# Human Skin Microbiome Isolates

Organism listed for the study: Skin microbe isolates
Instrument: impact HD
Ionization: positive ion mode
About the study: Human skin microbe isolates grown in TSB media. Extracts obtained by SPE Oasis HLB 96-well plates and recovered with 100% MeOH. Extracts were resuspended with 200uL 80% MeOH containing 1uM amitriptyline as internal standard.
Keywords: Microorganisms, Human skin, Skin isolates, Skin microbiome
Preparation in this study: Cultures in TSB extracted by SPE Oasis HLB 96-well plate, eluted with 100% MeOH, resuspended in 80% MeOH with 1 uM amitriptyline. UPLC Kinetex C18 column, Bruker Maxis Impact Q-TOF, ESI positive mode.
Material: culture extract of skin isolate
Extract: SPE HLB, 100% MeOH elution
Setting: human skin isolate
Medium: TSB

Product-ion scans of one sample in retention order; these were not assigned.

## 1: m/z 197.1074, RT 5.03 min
154.0478;100
98.0256;72
124.0830;50
169.1104;44
70.0266;42
197.1078;37
141.1102;27
153.0403;18
100.0421;17
72.0425;15
126.0484;9
127.0565;7
155.0542;7
91.0204;5
111.9964;5
137.0423;5
195.0896;5

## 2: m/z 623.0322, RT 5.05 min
540.0040;100
623.0314;78
477.9851;41
558.0145;33
475.9893;25
393.9627;22
455.9825;20
413.9707;15
331.9428;13
415.9660;13
541.0053;9
289.9301;9
351.9494;8
457.9787;6
353.9460;5
287.9341;5
333.9374;4
329.9468;4
291.9256;4
290.9138;4
269.9207;4
373.9569;4
395.9589;4
125.9618;4
391.9660;4
352.9361;4
311.9352;4

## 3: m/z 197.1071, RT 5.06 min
154.0474;100
98.0264;51
197.1078;44
124.0822;33
169.1082;33
70.0261;27
72.0418;14
100.0417;13
141.1116;10
153.0387;9
180.0824;7
126.0490;6
121.0462;6
195.0952;6
111.9955;6
155.0507;5
125.0836;4
132.9313;4
116.9591;4
136.0703;4
137.0409;4

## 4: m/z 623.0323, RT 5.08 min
540.0041;100
623.0319;81
477.9854;39
558.0146;32
475.9895;24
393.9629;22
455.9828;20
413.9705;16
415.9656;12
331.9429;11
541.0065;10
351.9500;9
289.9300;7
457.9777;6
125.9620;5
269.9217;5
373.9543;5
333.9398;5
353.9468;5
287.9328;4
290.9131;4
395.9586;4
291.9238;4

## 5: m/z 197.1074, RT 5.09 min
154.0468;100
70.0267;48
124.0830;48
98.0256;42
197.1061;34
169.1094;34
72.0424;24
153.0402;16
100.0424;15
141.1127;14
155.0506;9
116.9549;9
170.1158;7
195.0920;6
111.9958;6
137.0402;6
180.0802;5
98.9422;5
99.0317;5
109.0426;5
126.0496;5
152.0807;5

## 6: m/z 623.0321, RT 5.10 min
540.0037;100
623.0317;74
477.9851;38
558.0159;30
393.9628;24
475.9896;23
455.9824;21
413.9701;16
415.9665;13
331.9423;12
351.9499;11
541.0079;10
289.9300;8
457.9793;7
373.9580;6
395.9591;5
287.9335;5
269.9225;5
353.9460;5
333.9381;4
478.9839;4
309.9395;4
290.9146;4
125.9617;4
329.9476;4
291.9252;3
311.9360;3
352.9354;3

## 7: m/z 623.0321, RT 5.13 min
540.0037;100
623.0321;88
477.9846;42
558.0154;33
393.9630;26
475.9893;26
455.9818;23
415.9654;15
413.9694;15
331.9433;15
541.0066;10
351.9503;9
289.9294;8
457.9789;7
373.9552;6
353.9446;5
329.9478;5
395.9585;5
291.9249;5
287.9343;5
290.9128;5
333.9388;5
269.9213;4

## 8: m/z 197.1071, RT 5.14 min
154.0475;100
98.0265;56
197.1080;48
70.0260;45
124.0820;43
169.1101;38
72.0421;22
153.0388;15
100.0425;12
141.1119;10
180.0774;7
137.0405;7
155.0512;5
125.0438;5
135.0630;4
112.9596;4

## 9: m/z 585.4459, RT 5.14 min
144.0385;100
322.2267;49
96.0097;28
283.2497;27
126.0246;25
558.0164;19
145.0409;16
323.2313;13
304.2172;12
108.9983;9
370.2430;9
138.0283;8
334.2279;7
129.0722;7
146.0424;6
311.2234;6
216.1804;6
130.9716;6
437.1929;6
352.2401;5
113.0410;5

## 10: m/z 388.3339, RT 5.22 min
283.2484;100
132.0730;60
284.2524;16
388.3341;15
114.0603;15
84.0431;6
133.0776;6
88.0390;3

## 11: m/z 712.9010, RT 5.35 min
231.0619;100
417.1363;52
302.1034;41
86.0609;38
201.1030;38
229.0997;28
232.0638;24
258.0914;23
247.0571;21
284.1455;19
530.2280;18
399.1234;16
286.1237;15
129.0727;14
203.0627;14
385.1998;14
199.1606;14
418.1398;13
187.1212;12
300.1457;12
274.1049;11
213.0522;11
143.0574;11
116.0390;10
227.1571;10
173.1040;10
433.1367;9
318.1010;9

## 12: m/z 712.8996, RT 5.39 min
231.0614;100
201.1037;57
417.1391;55
86.0609;52
302.1031;41
129.0728;33
258.0942;29
176.0150;29
530.2258;28
284.1456;26
229.0992;24
286.1286;17
399.1265;16
300.1414;16
143.0559;16
247.0597;14
187.1223;13
385.2002;12
159.0641;12
433.1347;12
418.1360;12
232.0653;11
274.1064;11
342.1892;11
303.1064;11
189.0649;10
318.0955;10
243.1276;9

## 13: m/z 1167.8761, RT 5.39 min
370.1670;100
223.0900;34
669.3813;33
781.4639;31
668.3785;31
1167.8817;30
120.0494;24
967.5668;22
371.1678;20
205.0781;19
129.0735;18
782.4644;17
166.0623;16
488.2473;15
611.3467;14
483.2589;14
1152.9398;12
670.3703;11
968.5590;11
880.5444;10
969.5819;10
1123.6603;10
375.1571;9
86.0611;8
186.1037;8
229.0995;8
484.2552;8
372.1684;8

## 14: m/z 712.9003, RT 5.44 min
231.0623;100
417.1382;65
201.1032;56
86.0610;55
302.1057;49
258.0941;28
229.0989;28
530.2229;25
129.0725;24
286.1278;19
203.0651;19
247.0573;18
418.1433;18
385.1983;17
399.1269;16
187.0460;16
300.1411;16
176.0131;15
232.0624;15
284.1478;14
274.1085;14
432.7644;12
342.1902;12
187.1226;11
160.0182;11
199.1580;11
272.1528;10
159.0675;10

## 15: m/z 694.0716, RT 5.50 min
120.0501;100
422.1299;66
342.1935;64
86.0599;60
311.2799;52
121.0545;47
129.0750;37
622.3524;35
229.0983;34
523.4653;32
305.1685;31
691.2943;30
524.4786;27
233.1503;24
535.2250;22
651.3789;21
455.2852;21
275.0559;20
692.2972;18
452.2353;18
257.1824;18
511.3556;18
257.0437;17
394.1343;16
691.3999;16
623.3452;15
416.3796;15

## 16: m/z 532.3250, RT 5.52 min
311.2821;100
312.2869;24
532.3306;14
130.9734;6
263.1208;5

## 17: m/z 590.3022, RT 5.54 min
311.2830;100
312.2859;31
244.0683;6
510.3434;6
313.2865;3

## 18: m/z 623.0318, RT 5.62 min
540.0037;100
623.0314;83
477.9845;36
558.0152;34
475.9891;22
393.9629;22
455.9827;20
413.9691;15
331.9424;14
415.9658;14
541.0054;10
351.9514;9
289.9301;8
290.9124;6
353.9450;6
457.9807;6
125.9625;5
291.9240;5
333.9368;5
373.9547;4
478.9813;4
395.9600;4
269.9209;4
287.9335;4
349.9547;4
329.9462;4

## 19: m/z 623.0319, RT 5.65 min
540.0041;100
623.0316;76
477.9849;39
558.0153;31
475.9894;23
393.9626;23
455.9818;21
413.9698;16
415.9658;14
331.9420;13
541.0059;9
351.9498;9
289.9300;9
457.9799;7
373.9561;5
291.9253;5
353.9460;5
333.9382;5
290.9137;5
125.9619;4
287.9336;4
269.9220;4
329.9475;4
311.9337;4
395.9606;4
309.9406;4

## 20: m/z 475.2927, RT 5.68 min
251.0306;100
307.0969;81
363.1627;58
308.0996;18
364.1655;16
252.0330;15
419.2266;4
147.0890;3
269.0424;3
365.1659;2
325.1080;2

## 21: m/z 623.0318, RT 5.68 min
540.0034;100
623.0320;80
477.9858;37
558.0145;30
393.9637;25
475.9894;23
455.9817;19
413.9693;13
415.9659;13
331.9431;12
541.0056;9
351.9502;9
289.9294;6
457.9769;5
291.9246;5
353.9485;4
287.9335;4
478.9768;4
329.9474;4
333.9383;4
373.9560;4
352.9360;4
269.9206;4
395.9599;4
559.0175;4

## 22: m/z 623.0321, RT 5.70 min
540.0041;100
623.0312;86
477.9855;39
558.0154;33
475.9894;22
393.9626;21
455.9822;20
413.9712;15
331.9433;13
415.9664;12
351.9510;10
541.0076;9
457.9784;6
289.9291;6
620.4419;6
291.9253;5
395.9590;5
125.9619;4
353.9463;4
478.9818;4
333.9384;4
290.9133;4
373.9578;4

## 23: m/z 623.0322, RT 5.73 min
540.0040;100
623.0314;85
477.9847;38
558.0149;32
475.9899;25
393.9626;23
455.9822;21
413.9700;16
415.9660;14
331.9424;14
351.9505;9
541.0062;8
289.9305;8
457.9780;5
353.9447;5
287.9322;5
291.9240;4
329.9480;4
290.9134;4
395.9573;4
125.9625;4
311.9351;4
333.9395;4
373.9560;4
478.9815;4

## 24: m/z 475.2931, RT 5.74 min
251.0305;100
307.0970;86
363.1634;71
308.0991;16
364.1649;15
252.0331;15
419.2260;6
309.1012;4
269.0424;3
365.1690;2
174.9900;2

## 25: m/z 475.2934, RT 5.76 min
251.0301;100
307.0968;75
363.1615;62
308.0995;21
252.0346;20
364.1635;15
419.2241;4
299.0469;3
365.1688;3
174.9928;2

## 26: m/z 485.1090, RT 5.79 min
485.1064;100
225.0244;14

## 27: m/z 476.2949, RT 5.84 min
251.0303;100
307.0967;76
363.1628;51
476.2940;40
474.2768;18
308.1001;14
364.1660;10
252.0341;9
420.2273;3
418.2185;3
269.0435;3
419.2242;2
365.1709;2
253.0393;2

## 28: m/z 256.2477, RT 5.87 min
256.2472;100
102.0587;16
88.0406;9
116.0760;5
172.1468;3
74.0217;2
97.0690;2
100.0413;2
144.1164;2
81.0338;2
114.0615;2
85.0676;1

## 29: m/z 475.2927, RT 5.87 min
251.0300;100
307.0966;88
363.1623;63
308.0993;21
364.1656;19
252.0347;16
420.2292;5
147.0901;4
419.2288;3
269.0423;3
418.2188;2
325.1073;2

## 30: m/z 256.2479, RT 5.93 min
256.2468;100
102.0593;11
88.0402;10
116.0757;6
186.1651;4
169.1061;3
